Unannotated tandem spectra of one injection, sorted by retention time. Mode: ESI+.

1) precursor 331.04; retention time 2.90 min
Peak|peak_mz|I(rel)
1|114.0915|26
2|253.0130|25
3|271.0231|151
4|299.0181|999
5|300.0217|105
6|315.0127|76
7|316.0206|490
8|317.0244|48
9|331.0441|534

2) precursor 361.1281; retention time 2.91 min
Peak|peak_mz|I(rel)
1|65.8975|20
2|67.0548|518
3|69.0340|104
4|81.0342|59
5|95.0131|139
6|95.0494|44
7|105.0338|999
8|106.0368|47
9|109.0286|37
10|114.0913|50
11|123.0440|98
12|127.0391|128

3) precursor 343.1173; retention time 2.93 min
Peak|peak_mz|I(rel)
1|58.0657|33
2|67.0547|999
3|68.0580|33
4|81.0339|49
5|95.0128|25
6|95.0494|25
7|99.0444|52
8|105.0336|672
9|106.0372|21
10|109.0285|46
11|127.0389|304

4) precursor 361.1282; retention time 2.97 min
Peak|peak_mz|I(rel)
1|67.0548|961
2|68.0581|31
3|69.0340|132
4|81.0339|81
5|95.0496|30
6|97.0286|38
7|99.0442|36
8|105.0337|999
9|106.0370|44
10|109.0286|82
11|114.0911|29
12|123.0441|31
13|127.0390|267
14|315.0867|42

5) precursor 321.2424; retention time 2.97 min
Peak|peak_mz|I(rel)
1|69.0704|681
2|81.0704|811
3|83.0860|325
4|85.0652|291
5|93.0702|439
6|95.0858|999
7|97.0651|367
8|105.0701|421
9|107.0856|906
10|109.0650|332
11|109.1013|915
12|119.0856|743
13|121.1012|946
14|123.1168|450
15|133.1011|615
16|135.1167|641
17|137.0959|283
18|145.1011|465
19|147.1169|552
20|149.1322|501
21|159.1167|471
22|161.1322|467

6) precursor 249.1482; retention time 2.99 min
Peak|peak_mz|I(rel)
1|69.0340|233
2|81.0339|658
3|81.0701|163
4|93.0701|430
5|95.0858|174
6|105.0337|997
7|109.0288|241
8|111.0806|325
9|119.0856|144
10|121.1011|152
11|123.0439|159
12|133.1009|152
13|147.0801|326
14|151.1116|999
15|161.1319|315
16|165.0546|469
17|188.9246|282
18|203.1434|290
19|208.9431|157
20|226.9537|161
21|231.1370|207
22|249.1475|513

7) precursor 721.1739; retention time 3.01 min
Peak|peak_mz|I(rel)
1|105.0337|999
2|106.0371|43
3|109.0287|23
4|229.0315|113
5|249.0754|21
6|393.0941|243
7|394.0968|27

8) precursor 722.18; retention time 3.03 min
Peak|peak_mz|I(rel)
1|105.0337|999
2|106.0369|81
3|109.0286|24
4|229.0313|127
5|249.0757|20
6|393.0939|191
7|394.0996|58

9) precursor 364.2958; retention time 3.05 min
Peak|peak_mz|I(rel)
1|60.0563|999
2|65.8983|37
3|67.0548|70
4|69.0704|35
5|72.0562|148
6|79.0545|67
7|81.0703|261
8|93.0702|410
9|95.0858|39
10|107.0858|251
11|109.1012|36
12|114.0915|90
13|135.1169|273
14|140.1181|71
15|194.1650|604
16|194.9742|66
17|212.1757|117
18|290.9947|30
19|328.2746|171
20|346.2845|240
21|347.2864|29
22|364.2941|172

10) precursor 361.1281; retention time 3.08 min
Peak|peak_mz|I(rel)
1|67.0548|671
2|68.0582|32
3|69.0340|122
4|81.0339|47
5|105.0337|999
6|106.0372|53
7|109.0286|42
8|127.0390|151

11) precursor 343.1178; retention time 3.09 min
Peak|peak_mz|I(rel)
1|67.0548|999
2|68.0580|40
3|79.0216|28
4|81.0338|41
5|95.0493|39
6|99.0441|29
7|105.0337|990
8|106.0371|46
9|109.0282|40
10|127.0389|270
11|181.0495|28

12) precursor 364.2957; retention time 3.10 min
Peak|peak_mz|I(rel)
1|60.0563|999
2|67.0548|55
3|69.0704|50
4|72.0561|104
5|79.0547|76
6|81.0703|150
7|83.0861|20
8|91.0544|34
9|93.0702|512
10|94.0738|27
11|95.0858|80
12|97.0650|61
13|105.0340|21
14|107.0857|406
15|109.1013|104
16|125.0952|26
17|135.1167|229
18|194.1650|378
19|195.1678|29
20|212.1755|189
21|346.2844|97
22|364.2949|139

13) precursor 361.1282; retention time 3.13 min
Peak|peak_mz|I(rel)
1|65.0392|23
2|67.0548|959
3|68.0581|32
4|69.0341|139
5|81.0340|115
6|85.0289|31
7|95.0495|31
8|97.0286|35
9|99.0443|39
10|105.0338|999
11|106.0371|49
12|109.0286|77
13|123.0440|25
14|127.0390|268

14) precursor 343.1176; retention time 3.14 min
Peak|peak_mz|I(rel)
1|67.0548|999
2|68.0582|30
3|81.0339|37
4|95.0494|24
5|97.0286|22
6|99.0444|54
7|105.0338|633
8|106.0370|29
9|109.0287|40
10|127.0390|289

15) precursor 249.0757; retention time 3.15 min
Peak|peak_mz|I(rel)
1|53.0392|40
2|69.0340|143
3|71.0498|28
4|81.0339|585
5|82.0372|21
6|97.0288|24
7|99.0443|63
8|105.0337|999
9|106.0371|53
10|109.0286|273
11|123.0444|32
12|127.0390|156
13|188.9243|27
14|249.0752|58

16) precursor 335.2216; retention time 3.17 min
Peak|peak_mz|I(rel)
1|69.0704|178
2|81.0702|219
3|83.0494|189
4|87.0441|164
5|93.0702|243
6|95.0492|187
7|95.0858|247
8|105.0338|999
9|105.0700|186
10|107.0856|343
11|109.1014|394
12|111.0441|221
13|111.0803|163
14|119.0855|281
15|121.1013|310
16|123.1170|236
17|133.1009|236
18|135.1159|136
19|145.1012|221
20|147.1166|103
21|149.0959|171
22|163.1478|154

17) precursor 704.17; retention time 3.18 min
Peak|peak_mz|I(rel)
1|105.0338|999
2|106.0371|100
3|211.0212|103
4|393.0943|184
5|394.0977|67

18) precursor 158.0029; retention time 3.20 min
Peak|peak_mz|I(rel)
1|55.9351|342
2|72.9377|55
3|73.9455|31
4|74.9381|45
5|76.9335|26
6|78.9975|196
7|88.9689|54
8|89.9403|27
9|90.9481|80
10|97.0080|257
11|106.9922|999
12|107.9507|70
13|114.9717|51
14|115.9643|117
15|117.9350|45
16|117.9597|89
17|125.0026|861
18|125.9611|30
19|128.9508|465
20|135.9454|240
21|146.9612|106
22|153.9558|62

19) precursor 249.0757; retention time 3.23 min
Peak|peak_mz|I(rel)
1|53.0393|57
2|69.0341|199
3|71.0497|36
4|79.0548|35
5|81.0340|999
6|82.0373|37
7|97.0288|54
8|99.0443|64
9|105.0338|993
10|106.0371|65
11|109.0287|421
12|110.0320|24
13|123.0443|64
14|127.0391|41
15|161.0599|25
16|225.9558|41
17|249.0757|100

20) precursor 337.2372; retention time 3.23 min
Peak|peak_mz|I(rel)
1|63.9047|223
2|81.0703|264
3|93.0702|199
4|95.0858|348
5|105.0703|174
6|107.0857|339
7|109.1014|234
8|111.0807|152
9|119.0857|199
10|121.1013|364
11|123.1167|163
12|133.1012|199
13|135.0804|999
14|135.1168|312
15|139.0751|150
16|147.1167|370
17|149.0959|253
18|149.1323|146
19|153.0910|154
20|159.1167|139
21|161.1322|202
22|337.2371|325

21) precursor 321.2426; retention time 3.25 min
Peak|peak_mz|I(rel)
1|69.0705|513
2|81.0703|698
3|85.0651|364
4|93.0703|520
5|95.0860|979
6|97.0652|295
7|99.0806|299
8|105.0702|322
9|107.0858|728
10|109.1015|999
11|119.0857|554
12|121.1014|723
13|123.1171|479
14|125.0959|254
15|133.1012|442
16|135.1167|409
17|145.1014|289
18|147.1168|389
19|149.1321|305
20|159.1166|309
21|161.1325|405
22|173.1322|242

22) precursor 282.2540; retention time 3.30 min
Peak|peak_mz|I(rel)
1|60.0563|143
2|69.0704|717
3|70.0738|25
4|72.0562|168
5|73.0402|49
6|78.0139|30
7|84.0813|25
8|86.0968|105
9|104.1072|335
10|111.0920|54
11|128.1182|338
12|140.1181|133
13|146.1287|243
14|196.1805|162
15|208.1807|45
16|214.1912|588
17|215.1947|43
18|264.2428|44
19|282.2534|999

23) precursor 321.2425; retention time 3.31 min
Peak|peak_mz|I(rel)
1|69.0705|691
2|81.0703|811
3|83.0859|455
4|85.0652|605
5|93.0704|639
6|95.0858|999
7|97.0652|387
8|105.0699|432
9|107.0857|632
10|109.1014|907
11|119.0857|477
12|121.1012|893
13|123.1170|699
14|133.1012|632
15|135.1168|714
16|145.1009|553
17|147.1170|446
18|149.1327|376
19|159.1167|447
20|161.1323|480
21|201.1640|395
22|245.1900|388

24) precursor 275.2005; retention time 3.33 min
Peak|peak_mz|I(rel)
1|55.0550|238
2|67.0548|254
3|69.0704|235
4|79.0548|180
5|81.0704|485
6|83.0859|166
7|91.0547|395
8|93.0703|313
9|95.0860|315
10|105.0701|668
11|107.0857|368
12|109.1015|189
13|119.0856|685
14|121.1013|284
15|131.0855|227
16|133.1011|999
17|145.1013|272
18|147.1166|683
19|149.0961|170
20|159.1166|246
21|161.1323|178
22|275.2002|860

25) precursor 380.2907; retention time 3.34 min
Peak|peak_mz|I(rel)
1|60.0563|107
2|72.0561|52
3|81.0703|53
4|93.0702|51
5|98.0967|325
6|107.0858|47
7|109.1014|25
8|123.0915|40
9|126.1025|28
10|140.1180|999
11|141.1215|40
12|154.1338|24
13|210.1600|26
14|212.1758|25
15|236.1755|38
16|238.1915|25
17|278.2223|108
18|280.2378|38
19|292.2374|24
20|322.2476|31
21|346.2846|39
22|348.2638|34

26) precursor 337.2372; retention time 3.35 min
Peak|peak_mz|I(rel)
1|69.0705|216
2|81.0703|253
3|93.0702|212
4|95.0858|324
5|105.0701|168
6|107.0857|505
7|109.1013|335
8|111.0807|172
9|119.0856|240
10|121.1011|445
11|123.1168|220
12|133.1011|229
13|135.0804|999
14|135.1167|336
15|145.1013|215
16|147.1166|386
17|149.0961|233
18|151.1112|172
19|161.1325|177
20|175.1117|156
21|283.2054|172
22|337.2369|355

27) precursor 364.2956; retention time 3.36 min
Peak|peak_mz|I(rel)
1|60.0562|999
2|67.0547|56
3|69.0702|76
4|71.0495|90
5|72.0561|92
6|81.0703|219
7|91.0544|56
8|93.0702|418
9|95.0491|53
10|95.0859|98
11|97.0650|58
12|107.0856|301
13|109.1013|181
14|110.0722|93
15|135.1170|178
16|137.0961|127
17|153.1269|87
18|194.1647|61
19|196.1444|274
20|212.1755|485
21|332.2329|344
22|364.2953|254

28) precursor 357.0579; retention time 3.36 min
Peak|peak_mz|I(rel)
1|61.0113|73
2|114.0917|55
3|151.0749|55
4|281.9955|55
5|297.0346|69
6|357.0578|999

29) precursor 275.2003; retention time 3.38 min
Peak|peak_mz|I(rel)
1|67.0548|318
2|69.0706|266
3|79.0546|242
4|81.0702|558
5|91.0546|410
6|93.0702|460
7|95.0857|530
8|105.0701|896
9|107.0857|471
10|109.1015|296
11|119.0857|739
12|121.1012|330
13|131.0854|321
14|133.1010|999
15|135.0803|184
16|145.1008|339
17|147.1167|751
18|149.0959|241
19|159.1170|295
20|161.1322|193
21|173.1324|198
22|275.1999|982

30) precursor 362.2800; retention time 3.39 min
Peak|peak_mz|I(rel)
1|60.0563|576
2|69.0340|399
3|72.0562|122
4|81.0703|338
5|93.0702|555
6|95.0496|123
7|95.0857|120
8|97.0650|113
9|105.0700|98
10|107.0857|699
11|109.0649|505
12|109.1013|224
13|123.1168|269
14|133.1011|232
15|135.1168|82
16|151.1115|999
17|210.1599|321
18|212.1754|218
19|280.2015|149
20|302.2467|101
21|344.2690|366
22|362.2792|943

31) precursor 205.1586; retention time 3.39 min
Peak|peak_mz|I(rel)
1|69.0703|121
2|81.0703|376
3|84.9600|162
4|91.0546|373
5|93.0702|409
6|95.0858|478
7|105.0702|354
8|107.0857|321
9|109.1015|255
10|111.0806|117
11|119.0857|388
12|121.1014|345
13|131.0856|341
14|133.1014|162
15|135.1170|236
16|145.1010|999
17|147.1168|271
18|149.1327|190
19|159.1167|640
20|161.1322|228
21|187.1479|790
22|205.1586|774

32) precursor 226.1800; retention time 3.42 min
Peak|peak_mz|I(rel)
1|55.0548|230
2|57.0706|201
3|67.0548|239
4|69.0704|318
5|79.0547|161
6|81.0703|702
7|83.0859|743
8|93.0702|284
9|95.0858|580
10|97.0652|180
11|97.1014|444
12|100.0759|134
13|107.0857|407
14|111.0806|165
15|114.0915|136
16|121.1012|374
17|124.1121|153
18|163.1480|470
19|173.1321|138
20|180.1745|999
21|181.1584|142
22|226.1803|296

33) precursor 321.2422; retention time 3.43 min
Peak|peak_mz|I(rel)
1|69.0705|737
2|81.0703|721
3|93.0702|568
4|95.0494|788
5|95.0859|999
6|105.0700|322
7|107.0856|874
8|109.1013|632
9|119.0856|647
10|121.1012|849
11|123.1168|470
12|133.1013|687
13|135.1168|975
14|139.1116|518
15|145.1013|369
16|147.1168|592
17|149.1325|864
18|159.1169|453
19|161.1324|382
20|175.1481|361
21|187.1477|409
22|189.1639|348

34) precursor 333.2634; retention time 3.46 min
Peak|peak_mz|I(rel)
1|55.0548|106
2|67.0548|593
3|69.0705|308
4|79.0547|98
5|81.0703|999
6|83.0858|217
7|93.0701|288
8|95.0858|959
9|97.1014|86
10|105.0701|99
11|107.0859|331
12|109.1014|649
13|119.0857|190
14|121.1013|382
15|123.1167|245
16|133.1011|213
17|135.0802|88
18|135.1167|306
19|147.1166|163
20|159.1167|90
21|261.2201|94
22|315.1954|78

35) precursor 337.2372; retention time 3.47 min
Peak|peak_mz|I(rel)
1|69.0705|631
2|81.0703|850
3|83.0494|486
4|93.0704|565
5|95.0859|999
6|97.0651|409
7|99.0443|377
8|105.0703|401
9|107.0858|830
10|109.1014|899
11|119.0856|772
12|121.1012|809
13|123.1171|715
14|133.1014|547
15|135.0803|373
16|135.1166|669
17|145.1011|384
18|147.1169|518
19|149.1322|376
20|161.1327|542
21|175.1476|483
22|189.1641|432

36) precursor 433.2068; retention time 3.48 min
Peak|peak_mz|I(rel)
1|55.0549|64
2|83.0496|93
3|83.0859|27
4|101.0599|31
5|111.0442|230
6|113.0599|24
7|127.0755|65
8|129.0546|35
9|155.0701|999
10|156.0734|55
11|173.0807|203
12|217.1067|93

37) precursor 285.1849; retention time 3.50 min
Peak|peak_mz|I(rel)
1|81.0703|39
2|95.0858|46
3|105.0701|44
4|107.0858|44
5|119.0856|89
6|131.0855|40
7|143.0855|38
8|145.1011|53
9|147.1167|35
10|157.1011|45
11|159.1167|37
12|169.1011|44
13|171.1166|50
14|173.1324|78
15|183.1168|46
16|197.1323|43
17|199.1480|118
18|225.1635|83
19|239.1791|53
20|249.1634|43
21|267.1739|118
22|285.1845|999

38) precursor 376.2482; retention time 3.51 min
Peak|peak_mz|I(rel)
1|114.0911|198
2|131.0462|156
3|247.1308|145
4|256.2634|118
5|285.1839|999
6|315.1925|935
7|316.1965|241
8|333.2042|227
9|350.9655|153
10|359.2179|276
11|361.0516|722

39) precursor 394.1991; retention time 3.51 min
Peak|peak_mz|I(rel)
1|57.0705|48
2|95.0857|24
3|98.0967|999
4|149.0233|27
5|150.0266|57
6|182.1536|190
7|209.0781|28
8|280.2024|66
9|309.1817|67
10|311.1168|629
11|333.1667|56
12|353.1721|63

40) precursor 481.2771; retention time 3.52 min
Peak|peak_mz|I(rel)
1|114.0915|6
2|145.0473|16
3|317.2078|70
4|318.2118|8
5|359.2193|124
6|360.2227|18
7|381.1861|5
8|409.1667|5
9|481.2767|999

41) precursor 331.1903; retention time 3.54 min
Peak|peak_mz|I(rel)
1|267.1734|27
2|285.1843|999
3|286.1876|139
4|331.1888|103

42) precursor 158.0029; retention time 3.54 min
Peak|peak_mz|I(rel)
1|55.9351|295
2|72.9376|51
3|73.9454|29
4|74.9380|47
5|76.9335|28
6|78.9975|203
7|88.9688|56
8|89.9402|27
9|90.9480|61
10|97.0079|240
11|106.9921|999
12|107.9506|59
13|114.9717|38
14|115.9642|120
15|117.9348|36
16|117.9595|94
17|125.0025|847
18|125.9609|29
19|128.9507|396
20|135.9452|187
21|146.9611|90
22|153.9555|53

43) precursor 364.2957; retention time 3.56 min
Peak|peak_mz|I(rel)
1|59.0498|138
2|60.0563|999
3|67.0548|44
4|69.0704|109
5|72.0561|76
6|81.0703|280
7|83.0858|21
8|91.0545|52
9|93.0703|306
10|95.0859|63
11|105.0337|36
12|107.0857|79
13|109.1014|51
14|111.0806|544
15|135.1167|55
16|194.1650|94
17|196.1806|302
18|212.1753|105
19|228.1700|36
20|337.1936|43
21|346.2841|59
22|364.2942|104

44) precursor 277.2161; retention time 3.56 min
Peak|peak_mz|I(rel)
1|55.0549|255
2|67.0548|593
3|69.0704|425
4|71.0860|267
5|79.0546|510
6|81.0703|654
7|83.0858|264
8|91.0546|253
9|93.0702|999
10|95.0858|532
11|105.0701|274
12|107.0857|726
13|109.1014|309
14|111.0807|278
15|119.0855|305
16|121.1012|525
17|133.1012|360
18|135.1167|528
19|147.1168|275
20|149.1326|274
21|163.1115|198
22|277.2156|590

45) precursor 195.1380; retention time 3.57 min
Peak|peak_mz|I(rel)
1|61.0113|210
2|67.0548|448
3|79.0547|254
4|81.0340|189
5|81.0704|999
6|90.9481|366
7|91.0546|330
8|93.0702|708
9|95.0859|470
10|105.9173|185
11|107.0858|379
12|117.0698|168
13|118.9249|486
14|133.1012|513
15|135.1168|700
16|136.9354|230
17|149.1323|297
18|159.1166|278
19|166.9953|373
20|177.1272|204
21|185.0057|333
22|195.1381|284

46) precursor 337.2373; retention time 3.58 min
Peak|peak_mz|I(rel)
1|69.0704|756
2|81.0703|720
3|83.0496|332
4|85.0653|721
5|93.0702|668
6|95.0858|705
7|97.0651|632
8|105.0701|595
9|107.0858|644
10|109.1013|999
11|119.0855|517
12|121.1013|897
13|123.1167|537
14|133.1010|469
15|145.1015|427
16|147.1168|584
17|165.0912|420
18|187.1481|329
19|223.1694|393
20|247.0960|335
21|319.1906|731
22|337.2374|341

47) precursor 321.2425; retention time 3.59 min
Peak|peak_mz|I(rel)
1|67.0548|321
2|69.0704|721
3|81.0703|574
4|93.0703|523
5|95.0495|701
6|95.0859|948
7|97.0651|330
8|107.0857|916
9|109.1014|692
10|119.0857|482
11|121.1013|921
12|123.0806|299
13|123.1169|500
14|133.1012|551
15|135.1168|999
16|139.1117|759
17|147.1168|519
18|149.1324|719
19|159.1165|324
20|175.1484|303
21|187.1479|374
22|189.1636|328

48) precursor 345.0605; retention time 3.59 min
Peak|peak_mz|I(rel)
1|105.0338|39
2|270.0145|21
3|285.0390|132
4|286.0446|28
5|301.0341|36
6|312.0262|38
7|313.0340|999
8|314.0386|162
9|315.0130|121
10|329.0292|69
11|330.0366|983
12|331.0400|110
13|345.0602|741

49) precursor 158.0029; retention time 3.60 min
Peak|peak_mz|I(rel)
1|55.9351|262
2|72.9377|46
3|73.9456|25
4|74.9381|43
5|76.9336|29
6|78.9976|200
7|88.9689|44
8|89.9403|26
9|90.9481|57
10|97.0080|224
11|106.9922|999
12|107.9507|55
13|114.9718|42
14|115.9643|112
15|117.9349|40
16|117.9597|80
17|125.0026|795
18|125.9612|26
19|128.9508|364
20|135.9453|185
21|146.9612|77
22|153.9557|45

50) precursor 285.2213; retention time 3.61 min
Peak|peak_mz|I(rel)
1|81.0703|481
2|95.0859|404
3|105.0699|300
4|107.0857|368
5|109.1015|350
6|119.0855|345
7|121.1013|350
8|133.1012|457
9|145.1010|500
10|157.1010|339
11|159.1166|414
12|171.1167|380
13|173.1328|437
14|185.1325|338
15|187.1480|301
16|199.1478|292
17|201.1628|288
18|211.1480|352
19|227.1796|476
20|243.1741|402
21|267.2103|438
22|285.2207|999

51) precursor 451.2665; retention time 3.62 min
Peak|peak_mz|I(rel)
1|114.0917|7
2|317.2083|106
3|318.2119|16
4|359.2190|159
5|360.2227|21
6|451.2663|999

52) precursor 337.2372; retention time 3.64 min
Peak|peak_mz|I(rel)
1|69.0704|646
2|81.0703|848
3|83.0496|405
4|85.0652|494
5|93.0701|698
6|95.0858|717
7|97.0650|533
8|105.0702|427
9|107.0858|844
10|109.0649|379
11|109.1014|583
12|119.0856|628
13|121.1011|999
14|123.0805|359
15|123.1169|640
16|133.1012|538
17|135.0802|339
18|135.1167|485
19|145.1009|386
20|147.1161|517
21|159.1169|401
22|161.1326|486

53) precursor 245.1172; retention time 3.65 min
Peak|peak_mz|I(rel)
1|81.0703|87
2|95.0858|80
3|105.0702|76
4|107.0858|77
5|117.0699|94
6|119.0857|94
7|121.1014|79
8|131.0855|135
9|133.1011|99
10|143.0853|72
11|147.1166|69
12|157.1010|72
13|171.1166|89
14|183.1169|106
15|185.1322|97
16|187.1478|69
17|199.1118|66
18|199.1480|84
19|227.1063|545
20|227.1793|147
21|228.1098|70
22|245.1170|999

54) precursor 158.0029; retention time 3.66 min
Peak|peak_mz|I(rel)
1|55.9351|276
2|72.9376|52
3|73.9455|24
4|74.9381|49
5|76.9335|30
6|78.9975|204
7|88.9689|52
8|89.9403|24
9|90.9481|62
10|97.0079|233
11|106.9922|999
12|107.9507|66
13|114.9716|41
14|115.9642|114
15|117.9348|37
16|117.9596|91
17|125.0026|815
18|125.9610|25
19|128.9508|359
20|135.9453|183
21|146.9611|88
22|153.9557|46

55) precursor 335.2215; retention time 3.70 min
Peak|peak_mz|I(rel)
1|69.0704|37
2|79.0547|28
3|81.0704|102
4|93.0703|69
5|95.0859|78
6|105.0703|47
7|107.0858|88
8|109.1013|70
9|119.0854|67
10|121.1013|76
11|123.1169|56
12|133.1013|44
13|135.1172|52
14|137.0598|258
15|149.1323|26
16|151.0753|999
17|152.0788|56
18|161.1322|42
19|163.0750|72
20|177.0910|55
21|191.1068|32
22|335.2198|40

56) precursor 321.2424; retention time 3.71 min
Peak|peak_mz|I(rel)
1|69.0705|709
2|81.0704|900
3|93.0704|637
4|95.0859|993
5|97.0653|469
6|105.0699|397
7|107.0858|936
8|109.1015|999
9|119.0856|664
10|121.1013|950
11|123.1169|739
12|125.0964|334
13|133.1010|585
14|135.1167|795
15|147.1165|506
16|149.1327|462
17|159.1169|468
18|161.1324|470
19|187.1478|460
20|201.1633|335
21|285.2211|519
22|303.2303|382

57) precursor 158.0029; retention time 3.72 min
Peak|peak_mz|I(rel)
1|55.9351|260
2|63.0028|22
3|72.9377|45
4|73.9456|28
5|74.9381|51
6|76.9335|33
7|78.9975|186
8|88.9689|52
9|89.9403|24
10|90.9481|58
11|97.0079|238
12|106.9922|999
13|107.9506|53
14|114.9717|38
15|115.9643|129
16|117.9350|40
17|117.9597|106
18|125.0026|796
19|128.9508|356
20|135.9453|178
21|146.9612|84
22|153.9558|44

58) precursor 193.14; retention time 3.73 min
Peak|peak_mz|I(rel)
1|72.0450|38
2|100.0761|81
3|119.0494|999
4|120.0526|168
5|193.1417|121

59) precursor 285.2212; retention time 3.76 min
Peak|peak_mz|I(rel)
1|69.0704|376
2|81.0703|378
3|93.0703|340
4|95.0858|469
5|107.0858|523
6|109.1015|394
7|119.0857|512
8|121.1014|524
9|133.1012|416
10|145.1011|553
11|147.1167|430
12|157.1011|574
13|159.1168|584
14|171.1167|492
15|173.1325|481
16|185.1324|519
17|187.1483|374
18|199.1479|363
19|211.1480|347
20|227.1793|867
21|267.2103|453
22|285.2211|999

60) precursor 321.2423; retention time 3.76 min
Peak|peak_mz|I(rel)
1|67.0549|191
2|69.0705|828
3|81.0703|408
4|83.0858|195
5|85.0653|343
6|93.0703|209
7|95.0859|999
8|97.0650|238
9|107.0859|355
10|109.1015|443
11|113.0598|160
12|119.0855|228
13|121.1013|335
14|123.1173|257
15|133.1010|217
16|135.1168|234
17|145.1010|152
18|147.1168|214
19|149.1326|276
20|151.1481|199
21|159.1165|150
22|203.1793|140

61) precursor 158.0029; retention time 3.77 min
Peak|peak_mz|I(rel)
1|55.9351|264
2|72.9377|46
3|73.9454|27
4|74.9381|49
5|76.9335|29
6|78.9975|199
7|88.9688|58
8|89.9403|25
9|90.9481|59
10|97.0080|233
11|106.9922|999
12|107.9506|57
13|114.9717|45
14|115.9642|122
15|117.9349|35
16|117.9597|96
17|125.0026|799
18|125.9611|25
19|128.9508|375
20|135.9453|185
21|146.9612|82
22|153.9557|42

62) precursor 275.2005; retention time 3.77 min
Peak|peak_mz|I(rel)
1|81.0704|609
2|93.0702|380
3|95.0859|589
4|105.0702|639
5|107.0858|705
6|109.1014|510
7|119.0857|917
8|121.1014|999
9|123.1168|288
10|133.1012|550
11|135.0805|965
12|135.1168|340
13|145.1011|361
14|147.1168|294
15|149.0960|372
16|159.1167|371
17|161.1324|302
18|173.1326|293
19|189.1272|311
20|229.1949|351
21|257.1897|490
22|275.2002|991

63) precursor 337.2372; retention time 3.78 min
Peak|peak_mz|I(rel)
1|69.0705|601
2|81.0702|284
3|83.0495|184
4|85.0652|993
5|93.0701|206
6|95.0859|305
7|97.0652|379
8|105.0701|167
9|107.0858|368
10|109.1014|516
11|111.1169|205
12|119.0859|193
13|121.1013|392
14|123.1168|264
15|127.1117|225
16|133.1013|221
17|145.1011|209
18|147.1170|185
19|161.1324|209
20|163.1119|198
21|223.1690|999
22|337.2371|407

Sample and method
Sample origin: Euphorbiaceae
Mass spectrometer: Q-Exactive Plus
Study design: Crude ethyl acetate extracts of many endemic New Caledonian Euphorbiaceae plant specimens were profiled by untargeted LC-MS/MS for biodiversity and natural product discovery. Each run is a different specimen extract.
Preparation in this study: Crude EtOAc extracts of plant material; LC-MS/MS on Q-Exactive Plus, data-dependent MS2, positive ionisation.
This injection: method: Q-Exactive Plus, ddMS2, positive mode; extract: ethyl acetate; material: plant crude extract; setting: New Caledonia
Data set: New Caledonian Euphorbiaceae part2
